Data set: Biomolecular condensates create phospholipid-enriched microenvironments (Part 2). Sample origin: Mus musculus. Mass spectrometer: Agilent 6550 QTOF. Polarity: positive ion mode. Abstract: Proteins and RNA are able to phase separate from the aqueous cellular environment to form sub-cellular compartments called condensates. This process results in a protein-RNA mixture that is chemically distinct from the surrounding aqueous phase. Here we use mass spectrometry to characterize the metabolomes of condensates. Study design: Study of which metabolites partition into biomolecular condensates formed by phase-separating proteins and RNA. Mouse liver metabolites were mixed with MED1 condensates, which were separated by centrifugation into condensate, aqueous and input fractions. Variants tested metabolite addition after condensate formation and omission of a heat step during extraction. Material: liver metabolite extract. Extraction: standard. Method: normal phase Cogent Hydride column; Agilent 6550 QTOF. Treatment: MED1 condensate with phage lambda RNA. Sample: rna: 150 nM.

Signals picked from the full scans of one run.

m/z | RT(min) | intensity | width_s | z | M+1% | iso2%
316.1 | 26.18 | 2.2e5 | 51 | - | - | -
171.1 | 26.43 | 5.3e4 | 138 | - | - | -
170.1 | 26.54 | 1.9e6 | 10 | 1 | 9 | -
111.1 | 26.54 | 1.0e5 | 8 | 1 | 7 | 14
208.1 | 26.56 | 2.7e5 | 4 | 1 | 4 | 8
184.1 | 26.56 | 7.5e4 | 5 | 1 | 12 | 7
265.1 | 26.56 | 6.5e4 | 4 | 1 | 26 | 5
147.1 | 26.56 | 5.4e4 | 7 | - | - | -
104.1 | 26.58 | 2.4e6 | 4 | 1 | 5 | -
136.9 | 26.58 | 7.5e5 | 4 | 1 | 2 | 16
332.9 | 26.58 | 4.7e5 | 4 | 1 | 8 | -
234.9 | 26.58 | 4.6e5 | 4 | 1 | 21 | 22
134.1 | 26.58 | 2.5e5 | 4 | - | - | -
39.0 | 26.58 | 2.3e5 | 5 | - | - | -
369.0 | 26.58 | 1.5e5 | 12 | 1 | 13 | 16
334.9 | 26.58 | 1.4e5 | 4 | - | - | -
528.8 | 26.58 | 1.3e5 | 4 | - | - | -
626.8 | 26.58 | 1.1e5 | 4 | - | - | -
430.9 | 26.58 | 8.3e4 | 4 | - | - | -
407.0 | 26.58 | 8.1e4 | 7 | 1 | 12 | 24
212.2 | 26.58 | 7.5e4 | 4 | 1 | 14 | 8
178.1 | 26.58 | 7.3e4 | 4 | 1 | 17 | -
628.8 | 26.58 | 5.8e4 | 4 | - | - | -
530.8 | 26.58 | 5.8e4 | 4 | - | - | -
154.1 | 26.59 | 2.3e5 | 5 | 1 | 11 | 30
148.1 | 26.59 | 7.3e4 | 11 | 1 | 8 | 14
115.1 | 26.59 | 5.8e4 | 5 | - | - | -
157.2 | 26.61 | 5.9e4 | 6 | 1 | 13 | -
184.1 | 26.63 | 5.4e4 | 8 | - | - | -
117.1 | 26.69 | 5.1e4 | 7 | - | - | -
59.1 | 26.71 | 2.8e5 | 14 | 1 | 3 | -
365.2 | 26.74 | 2.5e5 | 8 | 1 | 15 | 3
351.2 | 26.76 | 3.9e5 | 15 | 1 | 15 | 3
661.1 | 26.76 | 7.1e4 | 35 | - | - | -
330.1 | 26.78 | 1.1e5 | 22 | - | - | -
331.1 | 26.79 | 1.9e6 | 36 | 1 | 11 | 8
345.1 | 26.79 | 6.1e5 | 32 | 1 | 14 | 9
